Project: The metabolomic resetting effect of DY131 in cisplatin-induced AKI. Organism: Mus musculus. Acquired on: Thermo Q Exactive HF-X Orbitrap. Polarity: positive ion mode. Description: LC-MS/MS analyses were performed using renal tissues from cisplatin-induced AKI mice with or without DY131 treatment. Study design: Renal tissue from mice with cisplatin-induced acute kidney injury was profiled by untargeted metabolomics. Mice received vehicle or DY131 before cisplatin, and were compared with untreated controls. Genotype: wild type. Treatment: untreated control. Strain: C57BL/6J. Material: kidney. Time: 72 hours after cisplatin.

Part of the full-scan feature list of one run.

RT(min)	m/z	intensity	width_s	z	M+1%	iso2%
0.43	255.1	2.4e6	4	1	14	1
0.43	323.1	1.0e6	4	1	18	4
0.43	243.1	6.5e5	5	1	16	-
0.45	124.1	4.3e5	4	-	-	-
0.45	176.1	4.1e5	4	-	-	-
0.48	134.1	3.3e6	4	1	7	-
0.51	663.4	3.2e6	3	1	46	10
0.51	812.7	1.7e6	3	1	57	-
0.51	850.2	1.5e6	3	1	85	-
0.51	924.3	1.4e6	3	1	89	-
0.51	610.2	1.3e6	3	1	49	-
0.51	536.2	1.2e6	3	1	49	28
0.51	795.6	1.2e6	3	1	58	-
0.51	998.3	8.4e5	3	1	94	-
0.51	1000.3	8.3e5	3	1	58	-
0.51	680.5	6.1e5	3	1	49	-
0.51	429.1	5.0e5	3	-	-	-
0.51	612.2	4.4e5	3	-	-	-
0.51	337.2	3.8e5	5	-	-	-
0.52	433.3	1.2e6	3	-	-	-
0.52	197.1	1.2e6	4	1	10	-
0.52	355.1	1.2e6	4	1	25	14
0.52	371.1	1.1e6	4	-	-	-
0.52	246.0	9.3e5	4	1	11	-
0.52	730.5	9.3e5	4	1	49	28
0.52	776.2	9.1e5	3	1	79	-
0.52	682.5	7.9e5	4	1	42	-
0.52	658.5	6.7e5	5	1	46	-
0.52	322.1	5.5e5	4	-	-	-
0.52	706.5	5.5e5	4	1	52	-
0.52	684.6	4.4e5	5	1	50	-
0.52	223.1	3.9e5	4	-	-	-
0.52	248.1	3.7e5	4	-	-	-
0.54	429.4	1.6e6	4	-	-	-
0.54	385.3	1.2e6	6	-	-	-
0.54	446.4	1.1e6	4	1	30	-
0.54	430.4	9.5e5	4	1	24	-
0.54	313.3	5.4e5	5	1	22	-
0.54	428.4	4.0e5	4	-	-	-
0.54	335.0	3.8e5	4	-	-	-
